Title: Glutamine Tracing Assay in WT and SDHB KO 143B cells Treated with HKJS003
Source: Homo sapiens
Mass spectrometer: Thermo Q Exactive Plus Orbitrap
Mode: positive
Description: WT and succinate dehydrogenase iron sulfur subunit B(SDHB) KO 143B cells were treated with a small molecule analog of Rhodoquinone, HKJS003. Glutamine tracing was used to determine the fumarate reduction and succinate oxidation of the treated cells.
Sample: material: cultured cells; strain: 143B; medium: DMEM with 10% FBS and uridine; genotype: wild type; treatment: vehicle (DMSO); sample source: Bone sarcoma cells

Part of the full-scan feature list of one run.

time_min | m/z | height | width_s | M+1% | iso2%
8.68 | 100.113 | 8.7e5 | 37 | - | -
8.68 | 213.099 | 7.3e5 | 16 | - | -
8.68 | 351.064 | 5.3e5 | 16 | - | -
8.68 | 76.040 | 4.7e5 | 11 | - | -
8.70 | 89.055 | 1.9e7 | 8 | - | -
8.70 | 151.071 | 1.9e7 | 7 | - | -
8.70 | 84.045 | 4.9e6 | 8 | - | -
8.70 | 87.049 | 3.5e6 | 8 | - | -
8.70 | 105.059 | 1.0e6 | 13 | - | -
8.70 | 238.045 | 7.9e5 | 10 | - | -
8.70 | 171.077 | 6.6e5 | 11 | 20 | 23
8.70 | 116.107 | 4.3e5 | 53 | - | -
8.73 | 153.077 | 8.3e7 | 11 | 1 | 1
8.73 | 154.074 | 7.5e7 | 11 | - | -
8.73 | 135.067 | 2.8e7 | 11 | - | -
8.73 | 148.061 | 2.6e7 | 11 | 17 | 19
8.73 | 149.058 | 2.2e7 | 11 | 18 | 20
8.73 | 88.058 | 1.8e7 | 11 | - | -
8.73 | 152.068 | 1.5e7 | 11 | - | -
8.73 | 130.050 | 9.3e6 | 13 | 14 | 16
8.73 | 131.047 | 7.5e6 | 7 | 18 | 19
8.73 | 133.060 | 5.9e6 | 11 | - | -
8.73 | 106.069 | 5.4e6 | 7 | - | -
8.73 | 85.042 | 4.9e6 | 10 | - | -
8.73 | 134.057 | 4.9e6 | 11 | - | -
8.73 | 216.063 | 4.7e6 | 11 | 5 | -
8.73 | 107.066 | 4.7e6 | 10 | - | -
8.73 | 152.074 | 4.1e6 | 11 | - | -
8.73 | 113.108 | 3.1e6 | 11 | - | -
8.73 | 176.093 | 1.9e6 | 13 | - | -
8.73 | 102.055 | 1.8e6 | 11 | - | -
8.73 | 103.052 | 1.4e6 | 7 | - | -
8.73 | 134.063 | 1.4e6 | 8 | - | -
8.73 | 85.048 | 1.3e6 | 11 | - | -
8.73 | 86.045 | 1.3e6 | 10 | - | -
8.73 | 104.062 | 1.2e6 | 10 | - | -
8.73 | 87.055 | 6.7e5 | 13 | - | -
8.73 | 198.053 | 5.6e5 | 10 | - | -
8.73 | 103.059 | 5.4e5 | 10 | - | -
8.73 | 172.074 | 5.0e5 | 11 | - | -
8.73 | 136.051 | 4.9e5 | 6 | - | -
8.73 | 214.091 | 4.6e5 | 14 | - | -
8.73 | 174.087 | 3.8e5 | 13 | - | -
8.75 | 74.097 | 2.0e7 | 14 | 6 | -
8.75 | 399.145 | 9.0e6 | 10 | 10 | 9
8.75 | 86.052 | 3.9e6 | 8 | - | -
8.75 | 86.097 | 1.4e6 | 7 | - | -
8.75 | 176.103 | 1.3e6 | 14 | - | -
8.75 | 400.142 | 1.1e6 | 11 | - | -
8.75 | 83.061 | 8.2e5 | 13 | - | -
8.75 | 246.156 | 6.4e5 | 10 | - | -
8.75 | 250.093 | 5.3e5 | 8 | - | -
8.75 | 402.135 | 5.1e5 | 10 | - | -
8.75 | 89.042 | 4.9e5 | 11 | - | -
8.75 | 118.061 | 4.8e5 | 13 | - | -
8.75 | 98.097 | 4.1e5 | 116 | - | -
8.77 | 262.051 | 5.5e6 | 28 | 4 | 3
8.77 | 159.077 | 1.2e6 | 14 | - | -
8.77 | 104.107 | 5.9e5 | 7 | - | -
8.77 | 136.051 | 4.4e5 | 13 | - | -
8.80 | 222.029 | 7.8e5 | 17 | - | -
8.80 | 98.985 | 5.6e5 | 7 | - | -
8.84 | 184.073 | 4.4e8 | 16 | 5 | 1
8.84 | 206.055 | 4.6e6 | 20 | 6 | -
8.84 | 125.000 | 1.8e6 | 17 | - | -
8.84 | 395.161 | 8.7e5 | 20 | 16 | -
8.84 | 166.026 | 4.5e5 | 17 | - | -
8.84 | 140.011 | 3.8e5 | 18 | - | -
8.87 | 367.139 | 9.0e7 | 13 | 11 | 2
8.87 | 185.071 | 1.5e6 | 16 | - | -
8.87 | 162.076 | 8.2e5 | 13 | - | -
8.87 | 582.211 | 6.4e5 | 11 | 31 | -
8.87 | 132.077 | 5.3e5 | 6 | - | -
8.89 | 184.067 | 2.5e6 | 9 | - | -
8.89 | 389.122 | 2.3e6 | 13 | 12 | -
8.89 | 104.107 | 1.2e6 | 10 | - | -
8.89 | 184.057 | 7.5e5 | 13 | - | -
8.89 | 378.124 | 4.4e5 | 10 | 31 | -
8.89 | 183.993 | 4.0e5 | 16 | - | -
8.91 | 550.206 | 3.5e6 | 10 | 21 | 5
8.91 | 184.091 | 5.4e5 | 9 | - | -
8.91 | 572.188 | 5.2e5 | 10 | - | -
8.91 | 184.153 | 3.9e5 | 13 | - | -
8.94 | 427.106 | 3.0e6 | 16 | 14 | -
9.01 | 72.081 | 1.0e6 | 6 | - | -
9.01 | 104.107 | 7.7e5 | 4 | - | -
9.01 | 83.061 | 6.1e5 | 11 | - | -
9.06 | 111.092 | 1.9e6 | 10 | - | -
9.06 | 138.055 | 7.0e5 | 6 | - | -
9.06 | 428.037 | 6.1e5 | 13 | - | -
9.08 | 88.076 | 5.0e6 | 7 | - | -
9.08 | 139.052 | 5.8e5 | 6 | - | -
9.08 | 395.109 | 4.3e5 | 10 | - | -
9.10 | 136.064 | 3.6e6 | 30 | - | -
9.10 | 258.110 | 1.4e6 | 6 | - | -
9.10 | 89.055 | 1.1e6 | 26 | - | -
9.13 | 212.043 | 7.6e6 | 11 | 4 | 1
9.13 | 171.149 | 5.0e6 | 53 | - | -
9.15 | 74.097 | 2.1e7 | 9 | - | -
9.15 | 608.089 | 5.9e6 | 13 | 53 | 13
